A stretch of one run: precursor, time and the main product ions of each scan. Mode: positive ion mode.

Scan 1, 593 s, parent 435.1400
ion at 412.1245, 100
ion at 407.1193, 38
ion at 389.1085, 31
ion at 430.1353, 27
ion at 435.1410, 9
ion at 369.0828, 9
ion at 394.1140, 7
ion at 367.0667, 6
ion at 269.0980, 4
ion at 351.0701, 4
ion at 203.0520, 3
ion at 178.9792, 3
ion at 131.0857, 3
ion at 91.0544, 3
ion at 267.0821, 3
ion at 145.1015, 3
ion at 123.0805, 2
ion at 189.0363, 2
ion at 349.0552, 2

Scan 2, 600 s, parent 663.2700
ion at 343.1319, 100
ion at 663.2730, 28

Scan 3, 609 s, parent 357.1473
ion at 357.1480, 100
ion at 311.2192, 11
ion at 316.1984, 9
ion at 188.1162, 3
ion at 253.1773, 3
ion at 187.1121, 2
ion at 282.2782, 2
ion at 315.1967, 1
ion at 123.1171, 1

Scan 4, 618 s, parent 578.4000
ion at 578.3956, 100
ion at 103.0757, 2
ion at 117.0910, 1
ion at 115.0757, 1
ion at 233.0530, 1
ion at 197.1147, 1
ion at 456.1205, 1
ion at 363.1900, 1
ion at 101.0596, 1
ion at 299.1820, 1
ion at 378.1481, 1
ion at 109.8830, 1
ion at 315.3194, 1

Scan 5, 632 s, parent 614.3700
ion at 614.3693, 100
ion at 255.1572, 2
ion at 313.1987, 2
ion at 371.2415, 2
ion at 589.3927, 1
ion at 103.0756, 1
ion at 415.2689, 1
ion at 429.2831, 1
ion at 531.3539, 1
ion at 117.0912, 1
ion at 473.3083, 1
ion at 534.3348, 1
ion at 421.2318, 1
ion at 357.2265, 1
ion at 115.0755, 1
ion at 155.0683, 1
ion at 97.0261, 1
ion at 89.0599, 1
ion at 233.0538, 1

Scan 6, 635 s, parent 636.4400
ion at 636.4340, 100
ion at 89.0599, 2
ion at 103.0753, 2
ion at 357.1488, 2
ion at 115.0754, 1
ion at 462.0938, 1
ion at 576.5797, 1
ion at 255.1546, 1

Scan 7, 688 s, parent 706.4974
ion at 495.2667, 100
ion at 607.3922, 54
ion at 551.3297, 52
ion at 439.2043, 48
ion at 663.4555, 29
ion at 383.1420, 26
ion at 327.0786, 14
ion at 561.4180, 3

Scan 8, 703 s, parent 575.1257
ion at 371.1634, 100
ion at 439.1508, 25

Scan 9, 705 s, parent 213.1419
ion at 213.1420, 100
ion at 145.0430, 29
ion at 195.1314, 20
ion at 129.0480, 18
ion at 197.1105, 11
ion at 179.1000, 7
ion at 131.0271, 3
ion at 147.0222, 3
ion at 113.0166, 1

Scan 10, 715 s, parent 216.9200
ion at 80.9481, 100
ion at 90.9768, 31
ion at 107.9667, 3

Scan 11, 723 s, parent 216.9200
ion at 80.9482, 100
ion at 90.9768, 28
ion at 107.9668, 2

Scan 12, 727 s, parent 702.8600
ion at 226.9520, 100
ion at 158.9644, 51
ion at 90.9768, 43
ion at 362.9267, 19
ion at 430.9148, 5
ion at 294.9390, 4

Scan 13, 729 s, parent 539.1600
ion at 301.0590, 100
ion at 300.0623, 84
ion at 302.0595, 79
ion at 167.0557, 43
ion at 299.0619, 41
ion at 418.0355, 27
ion at 168.0561, 26
ion at 91.0573, 26
ion at 347.9738, 21
ion at 169.0530, 16
ion at 346.9759, 14
ion at 240.0967, 12
ion at 417.0346, 11
ion at 149.0454, 11
ion at 361.0265, 10
ion at 506.1094, 10
ion at 151.0412, 5
ion at 345.9769, 5
ion at 93.0544, 5
ion at 241.0936, 5
ion at 362.0284, 5
ion at 447.3505, 4

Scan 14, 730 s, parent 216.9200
ion at 80.9481, 100
ion at 90.9767, 28
ion at 107.9669, 3

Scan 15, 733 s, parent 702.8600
ion at 226.9518, 100
ion at 158.9643, 52
ion at 90.9767, 39
ion at 362.9259, 21
ion at 294.9385, 5
ion at 430.9127, 5

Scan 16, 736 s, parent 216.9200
ion at 80.9481, 100
ion at 90.9767, 29
ion at 107.9668, 3

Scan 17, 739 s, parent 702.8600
ion at 226.9519, 100
ion at 158.9643, 51
ion at 90.9768, 36
ion at 362.9272, 19
ion at 294.9382, 5
ion at 430.9126, 5

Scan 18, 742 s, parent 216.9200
ion at 80.9481, 100
ion at 90.9768, 31
ion at 107.9668, 3

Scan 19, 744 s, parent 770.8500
ion at 226.9520, 100
ion at 158.9644, 43
ion at 90.9768, 34
ion at 362.9268, 22
ion at 430.9142, 9
ion at 294.9388, 5

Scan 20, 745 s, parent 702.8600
ion at 226.9520, 100
ion at 158.9644, 47
ion at 90.9768, 40
ion at 362.9275, 18
ion at 294.9399, 5
ion at 430.9131, 5

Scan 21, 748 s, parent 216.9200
ion at 80.9481, 100
ion at 90.9768, 27

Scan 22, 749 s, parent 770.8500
ion at 226.9519, 100
ion at 158.9643, 48
ion at 90.9768, 37
ion at 362.9272, 20
ion at 430.9148, 10
ion at 294.9388, 4

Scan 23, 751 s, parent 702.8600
ion at 226.9519, 100
ion at 158.9644, 49
ion at 90.9767, 38
ion at 362.9274, 18
ion at 294.9387, 5
ion at 430.9160, 5

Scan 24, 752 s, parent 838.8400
ion at 226.9519, 100
ion at 158.9643, 48
ion at 90.9768, 32
ion at 362.9264, 29
ion at 430.9139, 20
ion at 294.9384, 6

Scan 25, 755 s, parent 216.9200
ion at 80.9481, 100
ion at 90.9768, 28
ion at 107.9669, 2

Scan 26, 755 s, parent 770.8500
ion at 226.9520, 100
ion at 158.9644, 57
ion at 90.9768, 42
ion at 362.9274, 23
ion at 430.9148, 8
ion at 294.9392, 4

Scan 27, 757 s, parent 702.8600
ion at 226.9519, 100
ion at 158.9643, 52
ion at 90.9767, 39
ion at 362.9270, 21
ion at 294.9384, 6
ion at 430.9128, 5

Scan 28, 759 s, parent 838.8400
ion at 226.9521, 100
ion at 158.9644, 55
ion at 90.9769, 31
ion at 362.9272, 28
ion at 430.9146, 21
ion at 294.9382, 5

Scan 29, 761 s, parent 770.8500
ion at 226.9520, 100
ion at 158.9644, 51
ion at 90.9768, 36
ion at 362.9268, 21
ion at 430.9145, 12
ion at 294.9385, 3

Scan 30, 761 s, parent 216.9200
ion at 80.9481, 100
ion at 90.9768, 26

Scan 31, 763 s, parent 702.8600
ion at 226.9520, 100
ion at 158.9644, 55
ion at 90.9768, 36
ion at 362.9272, 21
ion at 430.9120, 5
ion at 294.9391, 4

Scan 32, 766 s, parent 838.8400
ion at 226.9520, 100
ion at 158.9645, 48
ion at 90.9768, 32
ion at 362.9278, 26
ion at 430.9146, 21
ion at 294.9395, 3

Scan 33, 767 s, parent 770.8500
ion at 226.9520, 100
ion at 158.9645, 54
ion at 90.9768, 38
ion at 362.9270, 24
ion at 430.9142, 11
ion at 294.9383, 4

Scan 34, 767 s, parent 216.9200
ion at 80.9482, 100
ion at 90.9768, 28

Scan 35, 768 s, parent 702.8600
ion at 226.9521, 100
ion at 158.9644, 47
ion at 90.9768, 36
ion at 362.9270, 16
ion at 430.9147, 5
ion at 294.9384, 4

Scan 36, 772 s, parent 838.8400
ion at 226.9520, 100
ion at 158.9644, 42
ion at 90.9768, 31
ion at 362.9269, 24
ion at 430.9149, 19
ion at 294.9382, 5

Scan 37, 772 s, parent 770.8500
ion at 226.9521, 100
ion at 158.9644, 52
ion at 90.9768, 37
ion at 362.9272, 18
ion at 430.9154, 9
ion at 294.9384, 3

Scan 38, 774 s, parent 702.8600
ion at 226.9520, 100
ion at 158.9644, 52
ion at 90.9768, 40
ion at 362.9273, 21
ion at 294.9384, 5
ion at 430.9131, 5

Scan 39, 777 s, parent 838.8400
ion at 226.9520, 100
ion at 158.9645, 47
ion at 362.9272, 28
ion at 90.9768, 25
ion at 430.9141, 19
ion at 294.9398, 5

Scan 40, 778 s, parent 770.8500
ion at 226.9521, 100
ion at 158.9644, 58
ion at 90.9768, 39
ion at 362.9272, 22
ion at 430.9145, 10
ion at 294.9384, 5

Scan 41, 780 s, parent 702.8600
ion at 226.9520, 100
ion at 158.9644, 53
ion at 90.9768, 37
ion at 362.9272, 19
ion at 430.9159, 5
ion at 294.9380, 4

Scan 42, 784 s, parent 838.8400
ion at 226.9520, 100
ion at 158.9644, 53
ion at 90.9768, 34
ion at 362.9269, 16
ion at 430.9146, 12
ion at 294.9396, 4

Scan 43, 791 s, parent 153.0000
ion at 111.9685, 100
ion at 89.0022, 78
ion at 129.9791, 56
ion at 98.0074, 46
ion at 88.9525, 27
ion at 117.9597, 22
ion at 112.0181, 21
ion at 100.0144, 16
ion at 135.9703, 14
ion at 88.0044, 13
ion at 140.9755, 8
ion at 101.0114, 7
ion at 106.9631, 7
ion at 115.9642, 5
ion at 97.0097, 5
ion at 79.9969, 5
ion at 113.9640, 4
ion at 118.9676, 4
ion at 102.9483, 3
ion at 126.9723, 3
ion at 130.0168, 3
ion at 109.0197, 2

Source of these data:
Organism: Pseudo-nitzschia subpacifica
Mass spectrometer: Q-Exactive
Material: culture dissolved organic matter
Extract: filtered (DOM)
Title: Pseudonitzschia Metabolomes
Tags: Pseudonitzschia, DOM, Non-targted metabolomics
